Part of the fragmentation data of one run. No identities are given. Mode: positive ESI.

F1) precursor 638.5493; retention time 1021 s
(132.0183 100)
(146.0621 3)
(410.4656 1)
(582.4465 2)
(602.7697 2)
(620.5503 13)
(621.7090 1)

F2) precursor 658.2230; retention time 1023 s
(163.0603 6)
(165.0565 1)
(237.0788 100)
(238.0794 31)
(239.0756 42)
(281.0493 1)
(311.0977 5)
(312.0982 3)
(313.0950 5)

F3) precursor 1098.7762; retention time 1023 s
(592.4611 6)
(615.4666 7)
(625.3991 5)
(629.4159 1)
(633.3943 10)
(643.4362 46)
(647.5795 2)
(661.4298 100)
(662.1891 1)
(679.5189 3)
(915.8503 2)
(933.7104 3)
(1063.0406 1)
(1080.9462 21)

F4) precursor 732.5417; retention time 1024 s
(183.9803 100)
(184.9701 20)
(185.9896 4)
(454.4475 1)
(472.4395 2)
(477.3902 1)
(494.2197 1)
(495.3754 2)
(496.4398 3)
(713.6140 4)
(714.6637 5)

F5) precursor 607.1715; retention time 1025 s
(132.9928 8)
(148.9725 3)
(162.9535 65)
(180.8619 2)
(206.9656 4)
(223.1699 2)
(237.0446 100)
(241.2550 2)
(280.9587 4)
(295.1913 2)
(311.0278 71)
(324.3333 4)
(328.3101 2)
(355.0893 5)
(367.3621 3)
(383.3381 2)
(385.0720 81)
(415.0937 2)
(429.1593 5)
(495.3741 2)
(503.0290 3)
(507.3141 3)
(508.6076 2)
(539.2123 2)
(545.6095 3)
(549.7150 3)
(551.2968 13)
(560.6835 6)
(563.4751 2)
(570.5704 5)
(571.5109 7)
(572.6650 2)
(579.5337 3)
(588.5398 46)
(589.5296 67)
(590.5797 8)

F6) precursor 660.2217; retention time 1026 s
(236.9972 5)
(238.0953 3)
(239.0015 8)
(239.9894 2)
(313.1733 2)
(373.0823 1)
(406.2877 1)
(609.3169 3)
(610.5774 18)
(611.2023 100)
(624.7743 1)
(641.6534 4)
(642.5860 13)
(643.5305 3)

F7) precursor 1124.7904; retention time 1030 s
(120.0813 29)
(156.0399 31)
(201.1239 36)
(226.2679 26)
(283.9498 32)
(314.2073 43)
(397.2387 29)
(399.8630 34)
(412.9818 34)
(436.4142 52)
(470.7218 32)
(518.8560 32)
(533.4280 73)
(569.6973 33)
(618.5170 100)
(627.0969 36)
(643.3826 61)
(701.8416 31)

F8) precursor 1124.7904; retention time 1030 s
(592.4584 6)
(625.4484 6)
(643.4055 49)
(657.4819 3)
(661.3954 100)
(662.1390 2)
(675.4495 5)
(679.4196 2)
(759.7472 1)
(941.7184 2)
(959.7822 3)
(1066.7052 1)
(1106.8149 23)

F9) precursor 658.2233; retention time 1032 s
(163.0602 7)
(165.0561 2)
(237.0788 100)
(238.0794 29)
(239.0755 42)
(311.0981 5)
(312.0978 2)
(313.0947 4)

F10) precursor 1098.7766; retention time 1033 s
(478.1154 1)
(496.3727 1)
(530.2903 1)
(578.5663 2)
(592.3625 6)
(611.4747 2)
(615.3593 3)
(625.4504 8)
(629.3389 9)
(633.4482 6)
(643.4410 50)
(644.5005 2)
(647.4373 19)
(661.3812 100)
(662.1348 2)
(662.8774 1)
(679.4492 2)
(733.6210 1)
(852.6537 2)
(915.7490 4)
(933.7587 5)
(1039.6268 1)
(1062.8409 2)
(1066.9701 3)
(1080.7831 32)
(1081.9673 2)

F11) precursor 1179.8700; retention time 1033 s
(560.4274 6)
(593.5245 5)
(717.5812 6)
(749.4787 4)
(751.0912 5)
(761.7596 5)
(774.6432 4)
(807.6908 5)
(815.5875 6)
(845.9185 5)
(880.7055 4)
(893.8781 5)
(895.2834 6)
(901.4699 12)
(938.5959 4)
(945.8537 4)
(953.9252 5)
(962.1959 31)
(963.9293 8)
(1007.9594 6)
(1032.1597 6)
(1034.8674 11)
(1045.2633 5)
(1048.7161 5)
(1057.9596 4)
(1103.8783 6)
(1107.8564 5)
(1122.7406 4)
(1129.9558 5)
(1136.3710 6)
(1143.8439 20)
(1144.6235 7)
(1150.8650 8)
(1158.2283 7)
(1161.9172 100)
(1162.9034 10)

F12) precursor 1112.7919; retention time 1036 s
(592.4394 4)
(606.4722 2)
(625.4044 6)
(639.5275 2)
(643.4445 45)
(647.5570 3)
(657.4091 15)
(661.4194 100)
(662.0709 2)
(662.7457 1)
(675.4198 32)
(679.4924 2)
(702.8054 1)
(751.5297 1)
(766.7171 9)
(834.4460 1)
(844.8731 1)
(866.8752 1)
(898.6911 6)
(929.7506 4)
(947.8799 4)
(999.9396 1)
(1044.8163 1)
(1068.6967 2)
(1076.8357 2)
(1080.9501 3)
(1084.9136 1)
(1094.8490 40)

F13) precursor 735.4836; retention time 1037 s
(245.1331 3)
(411.4713 5)
(423.3844 2)
(536.5999 2)
(563.6135 5)
(573.5578 2)
(593.6655 3)
(604.5066 4)
(615.5975 3)
(617.6318 2)
(621.9057 3)
(622.6631 19)
(633.5893 22)
(634.6722 3)
(635.5669 8)
(636.5900 8)
(648.7062 4)
(651.5869 3)
(667.5736 3)
(671.6033 2)
(675.6557 3)
(676.5985 3)
(677.5536 8)
(679.5872 2)
(689.6428 5)
(691.6193 3)
(693.5967 9)
(698.6565 3)
(699.6555 12)
(700.7024 2)
(703.6577 5)
(706.7947 3)
(707.7256 4)
(716.6498 37)
(717.6440 100)
(718.7067 4)

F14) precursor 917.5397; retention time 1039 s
(551.2767 7)
(577.6271 1)
(595.3353 2)
(621.3959 3)
(638.4744 5)
(639.3123 100)
(640.2076 1)
(873.6736 2)
(881.6797 1)
(889.6387 18)
(899.5860 100)
(900.5994 2)

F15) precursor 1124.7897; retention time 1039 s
(365.4487 1)
(409.4937 1)
(530.3015 1)
(578.4048 5)
(592.4265 4)
(611.5357 5)
(625.5328 8)
(629.3799 49)
(633.4142 1)
(641.5613 1)
(643.4422 47)
(647.4481 94)
(648.4031 1)
(661.4515 100)
(662.3043 5)
(665.5342 3)
(675.5347 2)
(679.6177 2)
(759.8204 2)
(777.7188 2)
(860.7531 2)
(924.8314 1)
(941.7382 4)
(959.9086 7)
(978.0974 1)
(1011.6474 2)
(1066.8850 7)
(1089.0193 3)
(1106.9302 51)

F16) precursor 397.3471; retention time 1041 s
(97.1102 31)
(109.1053 38)
(111.1319 13)
(121.0614 30)
(123.0521 17)
(135.0124 18)
(137.1089 12)
(149.0894 9)
(151.1033 11)
(163.0971 9)
(165.1147 12)
(177.1122 11)
(179.0742 13)
(189.0763 10)
(203.1644 10)
(217.1207 16)
(219.1524 13)
(229.1285 9)
(231.1451 14)
(243.2450 14)
(245.2394 11)
(255.1711 15)
(257.1684 21)
(261.2643 9)
(271.2052 19)
(273.2132 9)
(287.2561 9)
(295.2154 10)
(299.2137 32)
(301.2603 12)
(313.2438 69)
(315.2838 14)
(323.3102 17)
(327.3329 16)
(341.3325 75)
(379.3538 100)

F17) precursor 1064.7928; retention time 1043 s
(478.4160 1)
(496.3928 1)
(558.3889 5)
(591.4501 5)
(609.4172 43)
(627.4225 100)
(628.2801 2)
(645.4984 4)
(751.7130 2)
(852.5798 2)
(915.7093 4)
(933.7618 6)
(951.8536 1)
(1028.8805 2)
(1046.8286 34)
(1047.7760 2)

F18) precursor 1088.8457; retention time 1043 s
(1035.0126 2)
(1052.8903 55)
(1070.8907 100)
(1071.7294 1)
(1088.8591 17)

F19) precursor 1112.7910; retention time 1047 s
(592.4584 3)
(625.5048 3)
(629.4769 3)
(643.4133 21)
(646.5997 1)
(647.5399 6)
(657.5137 1)
(661.4374 100)
(675.5285 6)
(766.7998 4)
(862.8368 1)
(898.9387 3)
(929.8222 1)
(947.7159 1)
(965.9033 1)
(1001.0576 1)
(1068.9825 2)
(1076.8040 3)
(1080.9136 3)
(1084.9003 1)
(1094.8419 22)
(1095.9515 2)

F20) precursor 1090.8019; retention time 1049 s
(496.3152 3)
(558.4385 3)
(591.4079 4)
(609.4129 41)
(627.4288 100)
(645.4290 2)
(777.4539 2)
(941.8403 3)
(959.7185 5)
(977.8096 2)
(1036.9246 2)
(1054.9459 20)
(1072.8685 58)
(1073.5540 3)

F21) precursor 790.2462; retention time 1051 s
(132.1017 24)
(168.0775 6)
(184.0729 100)
(197.1426 5)
(210.1417 5)
(229.9781 7)
(341.0135 8)
(355.2516 6)
(437.9597 6)
(489.6908 6)
(550.4157 6)
(701.3398 6)

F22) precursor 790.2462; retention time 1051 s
(183.9542 6)
(281.0178 19)
(297.2072 3)
(319.1259 2)
(340.9216 8)
(355.0814 12)
(362.2448 3)
(371.1302 15)
(429.1376 27)
(445.1041 12)
(502.1954 6)
(503.0641 55)
(503.7349 2)
(505.3091 3)
(519.2278 10)
(549.5612 2)
(563.5982 3)
(608.4096 2)
(633.5012 5)
(688.3591 3)
(721.5480 3)
(722.5193 4)
(724.5240 4)
(730.4880 3)
(732.5460 3)
(736.7103 4)
(740.5552 10)
(741.1633 43)
(746.6371 3)
(754.2148 13)
(755.2905 25)
(755.9150 3)
(758.5524 5)
(771.5947 21)
(772.7253 100)
(773.6119 3)

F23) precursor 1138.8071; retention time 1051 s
(592.3384 2)
(625.4890 4)
(639.2901 1)
(643.4685 25)
(644.0873 1)
(657.5475 2)
(661.4143 100)
(675.5219 5)
(676.2886 1)
(842.6736 1)
(899.6933 1)
(938.7460 1)
(956.0005 3)
(973.8875 2)
(1067.4939 1)
(1070.0203 2)
(1080.9244 2)
(1084.9359 1)
(1102.7836 2)
(1110.8187 1)
(1120.8257 26)
(1121.6587 2)

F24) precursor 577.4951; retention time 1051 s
(121.0669 2)
(135.0900 3)
(137.0937 2)
(138.9994 3)
(141.1768 2)
(149.0716 2)
(151.1344 2)
(155.1478 2)
(156.9447 7)
(177.0515 3)
(211.1258 16)
(233.2303 3)
(237.3019 2)
(239.1836 3)
(247.2051 3)
(251.1765 7)
(265.2031 15)
(279.1788 2)
(299.3531 2)
(307.0517 3)
(311.0634 2)
(313.2475 5)
(321.3513 4)
(323.2742 2)
(327.3555 9)
(367.1764 100)
(502.9575 3)
(509.4531 2)
(521.3123 3)
(531.5786 3)
(540.5927 2)
(541.5981 5)
(549.2915 2)
(558.6177 23)
(559.5187 41)
(560.5175 6)

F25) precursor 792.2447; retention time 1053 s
(184.0019 12)
(281.0461 3)
(283.1198 4)
(356.1011 3)
(356.9703 6)
(370.8040 4)
(429.2169 3)
(430.1375 3)
(431.1226 7)
(447.1591 5)
(503.2173 8)
(504.1730 6)
(505.1138 19)
(521.0639 3)
(556.5673 3)
(588.4631 3)
(633.1359 3)
(668.1803 3)
(674.8879 3)
(693.5833 6)
(718.5760 3)
(731.7379 5)
(732.7010 4)
(742.0789 5)
(743.1161 20)
(747.6989 4)
(748.9364 4)
(755.8767 5)
(756.6826 7)
(757.3772 13)
(760.6493 5)
(764.6680 6)
(773.7695 35)
(774.6785 100)
(775.6360 4)
(778.5581 4)

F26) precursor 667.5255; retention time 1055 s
(154.9800 7)
(211.0238 16)
(267.2464 12)
(269.2396 62)
(285.2004 27)
(299.3120 4)
(303.2429 24)
(322.3508 5)
(323.2367 7)
(327.2921 4)
(337.2908 7)
(355.3642 3)
(365.2684 7)
(379.3397 33)
(383.3134 4)
(384.4048 3)
(397.3678 17)
(401.3133 3)
(402.4077 4)
(410.3869 23)
(411.3617 9)
(439.3268 13)
(457.3090 16)
(495.4803 45)
(513.5266 93)
(543.3940 7)
(569.5361 3)
(592.6434 5)
(593.5480 59)
(607.3843 3)
(631.5641 9)
(634.6709 3)
(639.6155 3)
(648.6632 26)
(649.5933 100)
(650.4773 6)

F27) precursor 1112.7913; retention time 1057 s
(496.4011 1)
(592.4172 4)
(625.4911 5)
(629.3325 3)
(643.3961 49)
(644.5900 1)
(647.4796 2)
(657.4579 2)
(661.4506 100)
(662.4895 4)
(675.4495 6)
(679.4067 2)
(765.8054 1)
(766.7758 1)
(898.6860 1)
(929.8398 3)
(947.8135 3)
(965.8535 1)
(1076.8164 1)
(1094.8846 26)

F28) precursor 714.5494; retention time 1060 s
(104.1066 14)
(122.0598 3)
(141.9758 1)
(152.0179 1)
(166.0627 2)
(168.0779 3)
(175.0794 1)
(184.0729 100)
(262.2528 3)
(274.7567 1)
(290.1033 1)
(302.2837 2)
(320.3003 1)
(374.0733 1)
(394.7936 1)
(434.9435 1)
(452.3122 4)
(456.7474 1)
(480.1816 2)
(498.5244 2)
(537.4849 4)
(555.4960 9)
(573.5008 15)
(588.2574 1)
(592.4213 1)
(603.3515 1)
(660.5897 5)
(678.6077 11)
(696.6248 12)

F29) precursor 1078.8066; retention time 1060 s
(447.3408 1)
(478.3278 2)
(558.4642 1)
(560.3838 1)
(564.3630 1)
(591.3053 1)
(595.4188 1)
(606.3186 1)
(609.4007 24)
(610.1917 1)
(627.3951 100)
(628.2593 4)
(641.3674 5)
(655.7108 1)
(696.7461 1)
(844.7360 2)
(860.7412 1)
(864.6843 1)
(866.7359 2)
(921.6620 2)
(929.8364 2)
(940.4833 2)
(947.7642 2)
(956.9502 1)
(1002.7676 1)
(1020.9138 1)
(1024.7488 1)
(1035.2780 1)
(1042.7498 3)
(1043.7169 1)
(1046.7869 2)
(1047.8345 1)
(1060.1831 3)
(1060.8447 30)
(1061.7886 8)
(1062.6375 2)

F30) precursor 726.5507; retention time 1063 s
(384.3583 2)
(385.3542 1)
(411.4854 1)
(412.3408 2)
(453.3828 4)
(470.4769 1)
(471.4207 5)
(472.3520 4)
(489.4552 5)
(490.4050 2)
(528.5264 2)
(546.5383 10)
(564.5071 3)
(566.6165 2)
(567.5544 6)
(571.5754 2)
(584.5743 6)
(585.5717 52)
(586.4174 2)
(658.2562 1)
(665.6426 2)
(666.6205 2)
(668.6498 3)
(670.4995 1)
(672.7190 2)
(680.7120 2)
(681.6820 3)
(682.8226 3)
(683.4996 11)
(689.6970 4)
(690.7193 14)
(691.7051 3)
(694.7513 2)
(707.6726 28)
(708.6404 100)
(709.5074 9)

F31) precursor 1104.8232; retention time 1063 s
(394.3452 2)
(608.8500 2)
(609.5134 23)
(627.4199 100)
(641.5186 3)
(825.6237 2)
(973.9159 4)
(1046.9261 31)
(1050.8870 2)
(1060.9618 3)
(1068.8440 7)
(1072.6630 4)
(1086.7811 39)
(1087.4958 6)

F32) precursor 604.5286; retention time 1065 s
(247.2026 5)
(265.1917 13)
(266.1799 4)
(321.2568 5)
(395.4227 2)
(435.4640 2)
(467.5348 1)
(473.5281 5)
(491.5188 5)
(529.5864 3)
(532.5067 13)
(550.4616 18)
(561.5648 2)
(568.4637 22)
(569.5813 2)
(585.6981 15)
(586.5474 100)
(587.4888 13)

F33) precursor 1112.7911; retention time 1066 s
(478.4917 1)
(592.3877 5)
(625.4555 5)
(629.4251 7)
(643.4199 48)
(647.4509 11)
(657.3841 9)
(661.4006 100)
(662.1223 3)
(675.4194 15)
(679.5061 2)
(898.6764 2)
(929.6826 2)
(947.7573 5)
(1068.8594 1)
(1076.9513 1)
(1094.8162 27)

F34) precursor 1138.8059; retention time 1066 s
(141.8330 6)
(233.0922 7)
(287.7573 7)
(288.2298 7)
(312.8148 6)
(450.4276 8)
(529.0844 7)
(547.4479 16)
(598.3581 7)
(625.3698 18)
(632.5348 21)
(643.3770 15)
(660.5250 9)
(853.7129 9)
(880.5993 7)
(1009.2392 7)
(1122.7052 6)
(1138.8203 100)

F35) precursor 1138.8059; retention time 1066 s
(496.3861 1)
(592.3967 5)
(625.4279 6)
(643.4361 47)
(657.4713 8)
(661.4308 100)
(662.3965 2)
(675.4511 18)
(679.5249 2)
(777.6838 1)
(955.8373 3)
(973.7852 3)
(1080.9462 2)
(1102.7595 1)
(1120.8794 25)

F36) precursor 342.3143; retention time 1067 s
(95.1156 4)
(123.0279 3)
(130.0931 6)
(147.0900 3)
(176.0819 5)
(201.2490 9)
(220.0400 8)
(223.2528 2)
(229.2496 7)
(244.2446 4)
(246.1658 2)
(253.1969 4)
(258.2576 5)
(262.2472 3)
(268.7957 6)
(272.2740 7)
(279.3315 8)
(282.3026 15)
(284.1676 2)
(285.0367 3)
(286.2410 15)
(287.1115 9)
(298.1246 5)
(299.1529 5)
(306.3067 13)
(310.2772 3)
(312.3177 6)
(324.2344 100)
(325.2190 29)
(327.3762 6)
(328.2589 4)
(333.0812 5)
(334.1442 3)
(336.1476 4)
(337.0159 2)
(338.0180 4)

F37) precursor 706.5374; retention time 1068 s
(183.9991 100)
(411.3650 2)
(412.4267 2)
(429.3846 2)
(464.4185 1)
(482.4499 2)
(537.5067 1)
(550.5504 1)
(551.6465 2)
(565.5535 16)
(631.7502 2)
(669.7022 2)
(670.6536 3)
(671.5656 1)
(687.6609 8)
(688.6587 29)
(689.5366 58)

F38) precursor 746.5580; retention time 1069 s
(183.9923 100)
(185.0026 28)
(186.0087 11)
(486.3916 2)
(496.4374 1)
(510.4088 1)
(522.4186 2)
(591.6237 1)
(704.7192 2)
(710.8212 2)
(727.7023 4)
(728.6647 18)
(729.7771 1)

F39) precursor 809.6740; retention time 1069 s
(176.8643 6)
(184.0728 100)
(185.0768 36)
(186.0774 22)
(189.1272 5)
(283.8493 6)
(365.9839 7)
(393.8783 5)
(466.5063 6)
(508.6802 6)
(551.8339 6)
(568.6530 6)
(658.3279 8)
(702.3659 6)
(749.7369 6)

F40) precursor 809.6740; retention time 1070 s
(183.9561 4)
(226.1499 2)
(255.2519 2)
(267.2204 2)
(281.1822 2)
(292.2859 4)
(306.3118 3)
(320.2578 2)
(335.2481 2)
(346.3514 2)
(363.3323 2)
(372.2805 3)
(374.3150 3)
(388.2691 3)
(403.4327 3)
(410.4187 2)
(414.3471 2)
(424.4934 2)
(445.4675 4)
(457.4830 2)
(471.4000 6)
(524.4872 2)
(550.6285 2)
(616.6501 2)
(696.6335 100)
(707.7472 3)
(728.7024 25)
(749.7413 2)
(751.6956 5)
(760.7328 4)
(763.9133 2)
(766.6608 3)
(773.7949 5)
(774.6539 3)
(791.6910 86)
(792.6638 10)

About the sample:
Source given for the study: soil microbial community
Acquired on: LTQ Orbitrap Velos Pro
Preparation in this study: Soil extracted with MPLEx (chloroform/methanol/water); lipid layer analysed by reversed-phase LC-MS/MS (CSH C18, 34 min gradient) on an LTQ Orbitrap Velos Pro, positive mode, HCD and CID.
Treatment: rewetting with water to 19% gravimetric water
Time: 180 min after wet-up
Method: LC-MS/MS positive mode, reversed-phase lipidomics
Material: arid grassland soil
Title: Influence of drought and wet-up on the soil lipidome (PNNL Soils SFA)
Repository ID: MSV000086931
